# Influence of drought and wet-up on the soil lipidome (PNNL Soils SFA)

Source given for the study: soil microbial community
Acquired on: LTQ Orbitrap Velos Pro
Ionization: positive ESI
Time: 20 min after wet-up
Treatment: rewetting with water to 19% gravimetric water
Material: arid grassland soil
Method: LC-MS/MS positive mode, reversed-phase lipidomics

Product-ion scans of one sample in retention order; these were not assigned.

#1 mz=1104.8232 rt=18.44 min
632.536:999 609.396:823 547.448:805 450.429:597 478.426:544 591.387:512 314.209:412 614.518:358 397.243:327 565.476:274

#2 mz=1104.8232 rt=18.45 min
627.518:999 609.547:462 1086.950:208 591.471:59 973.973:44 558.496:38 955.922:36 645.627:30 478.425:20 496.428:17

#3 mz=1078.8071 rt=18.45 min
609.395:999 521.430:741 606.518:551 591.385:461 296.197:344 314.207:312 452.411:308 424.414:305 634.511:297 397.243:237

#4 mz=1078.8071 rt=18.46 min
627.483:999 609.509:477 1060.937:253 947.893:62 558.458:50 591.449:38 929.766:29 645.645:27 478.462:22 848.745:21

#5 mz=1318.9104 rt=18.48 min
1070.029:999 923.914:774 1250.905:707 1249.887:532 1135.606:530 1180.217:530 1015.828:474 1283.152:474 910.023:455 769.841:432

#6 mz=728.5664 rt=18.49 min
184.073:999 587.522:120 569.511:109 551.501:67 302.283:35 303.287:32 363.309:32 709.658:29 362.304:29 168.078:28

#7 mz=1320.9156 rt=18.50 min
1303.380:999 1302.619:824 1285.205:327 894.828:305 1304.347:294 1260.119:247 916.725:242 1307.070:226 1189.029:198 1261.305:196

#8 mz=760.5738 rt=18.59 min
184.012:999 184.988:248 742.786:181 185.996:89 741.755:51 702.766:48 724.735:24 684.651:22 509.406:20 728.689:15

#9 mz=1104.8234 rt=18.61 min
627.445:999 609.438:511 1086.887:222 558.462:68 973.953:61 955.825:35 645.551:33 591.497:30 496.425:25 1069.036:23

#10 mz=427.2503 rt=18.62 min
427.251:999 247.063:470 179.001:438 194.996:343 263.058:254 265.074:158 261.079:134 164.985:113 210.991:110 180.980:102

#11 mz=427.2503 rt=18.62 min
329.173:999 261.059:862 247.047:824 178.996:555 409.408:528 345.229:157 195.049:154 263.148:151 279.086:107 277.186:104

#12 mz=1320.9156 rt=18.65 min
1303.139:999 892.922:239 1301.971:197 864.022:186 789.872:168 844.578:166 736.584:162 1285.060:159 1217.358:158 696.796:147

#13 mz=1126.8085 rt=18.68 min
661.459:999 643.496:466 1108.950:211 625.434:63 592.495:38 961.932:34 675.606:32 943.960:22 679.586:21 657.645:17

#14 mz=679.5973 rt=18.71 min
338.284:999 661.704:251 397.373:225 366.315:116 660.736:96 151.981:50 356.283:46 184.022:42 620.610:42 524.603:37

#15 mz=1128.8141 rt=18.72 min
662.488:999 663.508:667 1110.953:495 644.489:456 661.512:408 645.481:286 643.521:283 676.524:125 626.421:73 677.517:67

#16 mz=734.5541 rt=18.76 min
184.073:999 276.268:909 536.482:261 185.077:179 278.247:175 274.253:148 508.487:135 554.493:133 524.482:123 259.242:109

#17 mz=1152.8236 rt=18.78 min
675.447:999 657.433:548 1134.954:271 661.484:195 643.519:84 639.509:64 606.457:51 987.968:49 658.231:29 676.136:25

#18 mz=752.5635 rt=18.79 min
184.073:999 104.107:309 466.328:67 166.063:48 514.330:33 169.026:23 132.102:22 210.090:20 125.000:13 526.330:12

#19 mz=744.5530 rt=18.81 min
184.017:999 726.694:543 725.708:344 575.583:274 685.621:105 686.608:97 708.727:82 206.007:78 667.682:65 547.603:64

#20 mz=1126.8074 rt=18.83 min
661.459:999 643.498:471 675.489:342 1108.959:326 657.592:213 592.457:61 961.929:49 625.436:44 639.575:32 679.498:31

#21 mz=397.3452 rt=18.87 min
261.213:999 379.284:292 163.054:236 177.127:125 339.261:82 135.085:75 149.050:74 191.163:60 161.003:59 271.222:53

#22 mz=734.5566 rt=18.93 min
184.016:999 554.570:278 185.003:195 536.550:126 572.528:108 556.562:75 716.782:57 474.474:55 715.765:47 276.320:46

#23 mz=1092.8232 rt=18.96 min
627.492:999 609.465:442 1074.940:264 641.605:104 961.943:72 591.424:56 623.534:41 558.448:39 943.947:37 979.900:28

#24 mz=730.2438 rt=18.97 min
681.269:999 575.630:290 237.063:142 680.627:105 711.629:69 712.681:44 588.636:37 311.091:24 184.053:21 385.215:14

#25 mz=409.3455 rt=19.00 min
391.374:999 273.228:798 271.175:620 325.259:520 189.120:502 269.177:470 133.056:317 351.320:287 311.339:245 173.074:173

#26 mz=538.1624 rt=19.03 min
283.048:999 281.051:838 417.034:710 149.045:459 282.051:392 301.058:382 147.065:351 299.061:344 343.015:198 328.963:189

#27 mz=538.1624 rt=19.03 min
521.161:999 505.172:450 283.043:125 520.294:102 281.017:95 282.048:54 504.248:42 521.784:29 299.046:14 301.121:12

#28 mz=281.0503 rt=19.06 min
263.217:999 245.207:218 262.236:201 265.000:196 264.103:180 225.098:177 267.051:175 237.140:166 187.093:113 125.071:111

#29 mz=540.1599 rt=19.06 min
283.048:999 419.032:569 285.045:404 301.058:374 284.049:347 149.045:312 282.051:306 281.051:304 151.041:251 147.065:249

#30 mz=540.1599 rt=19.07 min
523.099:999 507.181:365 283.028:110 506.359:61 285.047:59 284.046:48 521.749:37 282.054:31 281.037:30 523.758:22

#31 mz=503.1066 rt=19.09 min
281.050:999 149.045:793 147.065:646 326.965:404 299.061:402 221.084:298 415.036:289 344.976:282 341.017:249 359.027:103

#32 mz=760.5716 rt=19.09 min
184.073:999 185.077:232 498.378:98 186.077:89 480.368:20 500.393:19 124.999:18 496.363:13 236.149:12

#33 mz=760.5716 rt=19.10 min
184.045:999 498.451:408 185.025:216 480.474:140 500.491:81 186.027:62 496.450:57 742.748:36 482.470:32 478.458:32

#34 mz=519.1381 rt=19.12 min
503.133:999 281.000:609 298.921:71 264.329:53 500.607:48 501.483:46 414.972:20 221.185:15 168.191:13

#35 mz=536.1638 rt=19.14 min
281.051:999 415.036:406 299.061:375 149.045:293 147.066:228 341.018:150 326.966:148 221.084:130 344.976:87 223.063:87

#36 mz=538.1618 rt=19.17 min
283.048:999 281.051:814 417.035:685 149.045:464 282.051:384 147.066:373 301.058:370 299.061:326 328.963:198 343.015:194

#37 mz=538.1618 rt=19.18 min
521.114:999 505.156:415 283.003:113 281.009:87 282.029:38 504.190:30 301.019:16 299.078:11

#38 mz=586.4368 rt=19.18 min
474.312:999 530.375:488 418.250:110 586.438:79

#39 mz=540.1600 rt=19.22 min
283.048:999 419.032:568 285.045:393 301.058:388 284.048:349 149.045:312 282.051:268 281.051:262 151.041:237 147.065:221

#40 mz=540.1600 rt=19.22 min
523.134:999 507.056:470 283.017:107 522.134:73 285.020:60 284.027:42 282.018:29 281.104:28 301.109:16

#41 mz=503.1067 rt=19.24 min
281.050:999 149.045:657 147.065:539 415.036:446 299.061:362 326.965:350 341.017:256 221.084:254 344.976:223 359.028:91

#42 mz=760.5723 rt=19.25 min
184.073:999 185.077:233 186.077:85 500.394:53 496.362:45 129.102:31 536.372:31 393.347:23 125.000:18 498.378:16

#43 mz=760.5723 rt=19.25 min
184.013:999 536.446:261 500.461:257 185.009:218 496.367:149 635.615:134 393.389:104 482.421:82 498.441:76 478.426:67

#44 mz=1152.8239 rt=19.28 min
661.493:999 643.489:716 1134.970:379 675.532:251 657.622:108 625.432:98 592.459:66 987.852:39 969.933:27 647.419:25

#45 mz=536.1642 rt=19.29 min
281.051:999 415.036:388 299.061:384 149.045:287 147.065:227 341.018:145 326.965:138 221.084:123 223.063:84 344.976:84

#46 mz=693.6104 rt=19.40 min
350.373:999 352.377:581 366.406:521 380.401:463 409.460:219 351.375:203 184.080:125 676.802:120 353.386:115 367.423:110

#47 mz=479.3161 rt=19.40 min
461.461:999 447.434:516 460.538:106 462.535:94 408.503:82 465.338:72 423.248:65 395.477:33 411.331:28 269.287:25

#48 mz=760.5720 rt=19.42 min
184.073:999 185.077:232 186.078:86 498.379:72 500.394:43 496.363:42 125.000:19 480.368:15 236.149:15 536.372:13

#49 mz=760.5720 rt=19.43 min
184.000:999 498.444:281 184.987:211 500.418:206 496.406:157 480.393:137 536.511:95 742.730:72 478.408:70 741.716:59

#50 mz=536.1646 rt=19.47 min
281.050:999 299.061:383 415.036:324 149.045:301 147.065:239 326.965:177 341.017:151 221.084:134 344.976:111 223.063:89

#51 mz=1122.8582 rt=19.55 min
719.809:999 783.907:503 751.739:500 1104.937:384 687.759:366 669.761:240 765.771:83 701.734:80 558.441:79 559.415:68

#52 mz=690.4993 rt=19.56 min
164.093:999 549.486:346 184.073:81 237.221:21 95.085:16 109.101:15 239.236:14 123.117:11 135.117:11 280.263:10

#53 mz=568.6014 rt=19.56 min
550.681:999 551.670:138 312.385:64 549.705:56 532.678:50 296.362:47 533.705:15 364.269:15 297.373:12

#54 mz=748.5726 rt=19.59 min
184.073:999 185.077:234 186.077:96 486.378:31 498.378:27 125.000:19 706.652:12

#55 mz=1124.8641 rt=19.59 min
1107.186:999 721.765:533 753.822:396 752.788:248 785.884:232 720.660:199 671.851:198 688.772:178 1080.980:165 687.669:160

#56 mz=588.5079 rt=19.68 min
570.593:999 571.555:416 569.616:382 552.562:192 531.468:132 572.640:103 546.633:75 534.537:72 553.581:58 528.576:45

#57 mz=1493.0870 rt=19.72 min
1318.295:999 1317.278:887 1319.301:274

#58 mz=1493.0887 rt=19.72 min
1317.283:999 1318.275:654 746.719:64

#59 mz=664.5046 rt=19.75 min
136.062:999 664.504:523 137.065:250 138.068:14 184.073:11

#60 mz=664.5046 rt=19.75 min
136.001:999 646.686:523 136.974:392 591.638:152 645.600:129 628.701:88 509.664:56 282.306:48 365.390:44 528.490:40

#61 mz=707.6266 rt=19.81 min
366.337:999 184.049:249 425.420:227 689.737:97 384.330:61 367.303:43 648.639:37 688.747:37 185.034:20 377.342:19

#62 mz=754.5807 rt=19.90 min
184.073:999 736.680:212 722.665:108 104.107:75 718.667:51 326.339:41 704.652:39 613.516:32 354.368:24 200.804:19

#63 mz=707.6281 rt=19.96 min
366.325:999 425.391:195 367.329:104 406.386:63 384.302:59 689.801:57 378.326:50 166.100:44 377.443:37 648.761:34

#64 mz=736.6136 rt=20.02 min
736.607:999 500.394:267 472.362:237 184.073:219 276.268:116 482.383:52 454.352:51 236.149:48 538.497:44 280.263:43

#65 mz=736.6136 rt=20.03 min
500.479:999 472.428:772 556.593:540 454.400:334 538.574:334 482.445:303 368.445:281 574.596:187 501.467:181 473.447:143

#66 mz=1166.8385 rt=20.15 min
661.481:999 643.475:532 1148.899:244 625.425:90 675.523:71 592.490:47 657.527:46 1001.872:24 662.395:23 983.865:17

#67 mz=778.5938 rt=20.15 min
184.007:999 760.806:216 456.442:166 759.770:110 524.523:70 457.414:63 676.687:51 675.681:34 719.622:31 720.702:27

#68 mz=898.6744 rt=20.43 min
336.163:999 354.192:424 880.839:148 232.086:48 880.155:30 318.181:20 720.784:18 854.694:16 818.976:11 336.898:11

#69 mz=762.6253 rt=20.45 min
500.467:999 498.448:751 482.482:363 480.459:348 184.048:176 744.763:78 501.443:53 743.743:48 499.689:46 720.802:39

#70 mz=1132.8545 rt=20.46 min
627.491:999 609.442:398 1115.004:320 1001.925:69 591.475:57 645.548:33 478.460:29 496.469:26 558.489:26 983.939:21

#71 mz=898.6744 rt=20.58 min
336.166:999 354.198:434 880.794:178 232.127:59 607.440:52 318.125:31 881.778:17 738.832:13 862.881:12 720.820:12

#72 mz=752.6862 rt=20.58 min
735.730:999 717.762:286 425.368:174 734.843:115 495.446:92 736.484:23 733.905:21 380.314:21 487.414:19 501.462:18

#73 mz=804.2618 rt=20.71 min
755.298:999 237.049:214 754.561:132 785.835:74 786.796:72 533.224:41 311.067:21 355.178:21 459.202:19 207.052:18

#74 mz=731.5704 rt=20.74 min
590.667:999 713.714:289 712.993:111 572.677:90 589.808:79 184.049:36 576.670:24 670.634:14 591.724:10

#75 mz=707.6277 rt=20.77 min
366.317:999 425.398:209 367.311:132 184.011:57 338.290:53 648.574:48 689.669:45 384.289:44 426.452:33 566.597:32

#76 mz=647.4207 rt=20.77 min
591.359:999 647.421:773 535.297:587 479.234:114 252.268:66 350.245:28 253.272:20 270.279:14 308.294:12 296.295:12

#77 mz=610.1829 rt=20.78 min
355.070:999 221.084:332 281.051:235 266.999:171 400.984:162 285.009:145 149.045:102 415.036:98 299.061:87 147.065:74

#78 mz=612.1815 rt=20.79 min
357.067:999 355.069:600 221.084:370 356.070:358 281.051:201 402.982:190 283.048:166 223.080:162 266.999:155 149.045:142

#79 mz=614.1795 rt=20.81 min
357.067:999 359.065:613 358.067:431 356.070:285 223.080:279 221.084:268 283.048:217 355.069:211 268.995:159 404.979:155

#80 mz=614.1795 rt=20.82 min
357.057:999 359.038:676 358.046:457 356.097:266 355.078:184 581.146:118 596.938:72 283.001:62 373.080:50 375.098:42

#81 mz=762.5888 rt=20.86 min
184.002:999 185.001:205 500.542:98 498.399:81 186.054:54 744.764:44 480.498:39 482.527:28 743.791:11

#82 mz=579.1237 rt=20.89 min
560.592:999 561.693:386 491.137:294 417.155:247 355.164:239 517.600:230 357.131:214 221.177:179 282.986:145 223.091:133

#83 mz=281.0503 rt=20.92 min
263.261:999 225.265:204 264.274:196 223.222:182 221.150:181 138.112:159 163.101:98 151.094:95 253.208:93 266.173:38

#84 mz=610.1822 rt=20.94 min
355.070:999 221.084:338 281.051:230 266.999:171 400.984:152 285.009:135 149.045:103 415.036:97 299.061:94 147.065:85

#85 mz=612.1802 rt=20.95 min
357.067:999 355.069:615 356.070:366 221.084:366 281.051:210 402.982:182 223.081:156 283.048:153 266.999:150 149.045:140

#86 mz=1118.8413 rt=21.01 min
1118.843:999 143.070:30 111.044:8 115.075:7 638.623:5

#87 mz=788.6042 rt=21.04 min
184.012:999 185.001:292 186.023:105 770.872:47 524.377:15 506.537:15 523.473:12

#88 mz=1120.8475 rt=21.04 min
1120.846:999 143.070:17 111.044:5

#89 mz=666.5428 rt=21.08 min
648.647:999 593.513:677 647.635:426 351.286:289 369.314:123 352.289:105 365.314:98 370.344:52 630.685:51 383.312:46

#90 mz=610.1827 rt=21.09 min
355.069:999 221.084:328 281.051:230 266.999:170 400.984:152 285.009:131 415.036:102 149.045:100 299.061:89 147.065:81

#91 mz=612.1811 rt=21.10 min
357.067:999 355.070:659 356.070:387 221.084:373 402.982:193 281.051:185 283.048:170 223.081:167 266.999:162 149.045:153

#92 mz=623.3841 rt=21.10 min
511.260:999 455.198:260 567.323:243 588.554:34 399.134:29 623.386:26 338.326:12 337.321:11

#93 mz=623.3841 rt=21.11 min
567.364:999 606.663:145 511.334:126 605.641:68 568.066:28 604.680:11

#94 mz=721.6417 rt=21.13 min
380.404:999 184.070:267 439.484:220 352.371:82 398.374:59 381.389:53 566.671:41 366.388:41 703.746:39 662.733:37

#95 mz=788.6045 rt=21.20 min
183.967:999 184.992:273 185.999:112 770.698:71 663.730:45 564.491:39 524.395:18 421.468:17 523.502:14 505.447:13

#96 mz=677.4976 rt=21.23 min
151.006:999 659.646:133 658.674:95 633.677:28 536.664:25 379.402:22 423.343:15 634.596:11 619.549:11 641.649:11

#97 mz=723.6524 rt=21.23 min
723.644:999 381.446:523 382.418:46 663.844:33 399.488:28 398.453:27

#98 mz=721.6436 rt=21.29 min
380.374:999 439.473:213 381.354:152 398.394:68 662.739:43 440.450:43 366.371:28 378.377:24 334.414:17 184.053:15

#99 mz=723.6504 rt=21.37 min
723.651:999 381.319:476 380.316:378 440.392:121 116.070:121 439.389:77 382.322:67 399.329:28 441.396:22 265.252:21

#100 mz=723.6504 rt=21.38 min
381.405:999 380.453:849 440.520:245 439.494:158 382.395:129 663.747:82 399.407:65 398.446:51 705.845:47 379.464:47

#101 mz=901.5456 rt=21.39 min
883.564:999 605.305:655 623.319:320 873.683:183 884.764:67 855.717:26 822.072:17 866.837:12 865.976:11

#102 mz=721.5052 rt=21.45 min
380.315:999 184.073:393 439.389:230 116.070:173 398.327:53 378.299:50 265.252:45 366.299:45 350.269:31 566.524:28

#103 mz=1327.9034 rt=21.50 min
664.582:999 665.668:555 663.597:526 608.609:396 607.745:263 496.373:234 495.312:233 552.332:176 551.399:176 609.460:162

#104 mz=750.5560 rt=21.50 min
498.378:999 500.394:604 184.073:553 551.323:454 488.399:381 495.226:359 486.379:340 236.149:280 185.077:272 607.386:243

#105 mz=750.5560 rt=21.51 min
663.531:999 498.449:548 732.862:456 500.519:281 486.558:242 468.508:202 607.413:202 488.574:161 731.617:149 184.131:105

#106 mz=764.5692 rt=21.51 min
184.027:999 185.070:182 609.675:92 186.131:83 500.438:75 746.856:70 623.687:50 482.527:27 492.588:14 494.504:13

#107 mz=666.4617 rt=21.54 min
498.274:999 497.272:975 554.337:591 553.334:327 496.270:282 441.209:206 442.212:144 610.399:121 440.206:108 648.594:83

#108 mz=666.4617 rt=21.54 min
610.513:999 609.634:401 648.708:191 554.465:133 553.462:94 608.632:39 552.433:23 611.463:23 630.707:16

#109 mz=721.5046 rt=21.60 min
380.315:999 184.073:766 439.387:249 116.070:210 495.232:177 496.257:104 497.246:102 552.303:96 383.116:87 366.305:85

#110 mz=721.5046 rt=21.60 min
380.342:999 566.703:621 703.298:336 565.700:323 439.515:230 184.107:155 366.391:119 662.713:86 437.450:75 704.079:71

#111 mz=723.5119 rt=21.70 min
705.670:999 381.343:787 704.665:673 380.314:574 440.403:201 439.371:178 706.673:152 663.647:143 486.542:116 382.407:105

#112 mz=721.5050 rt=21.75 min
380.323:999 566.622:945 565.715:538 703.755:508 702.828:285 580.669:216 184.109:134 579.757:107 653.160:77 366.454:73

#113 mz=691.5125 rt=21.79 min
150.993:999 550.582:450 673.683:247 523.471:162 150.014:142 672.662:127 549.616:39 164.027:39 541.517:24 655.627:23

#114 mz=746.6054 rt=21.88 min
184.024:999 591.620:789 648.701:280 728.731:201 384.412:130 605.653:96 584.709:80 727.822:68 563.725:47 480.389:32

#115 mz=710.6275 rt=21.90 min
488.541:999 692.779:217 486.534:172 691.840:42 489.555:40 366.362:31 440.466:23 674.805:17 665.629:13 487.710:10

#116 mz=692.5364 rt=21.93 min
692.536:999 164.093:262 165.097:67 165.084:9

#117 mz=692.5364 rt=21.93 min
164.076:999 165.057:291 674.792:30 673.784:12 162.098:12 166.028:11

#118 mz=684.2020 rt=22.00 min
341.017:999 355.070:690 429.088:621 221.084:407 359.028:402 665.590:289 281.051:176 149.045:141 207.032:129 400.984:127
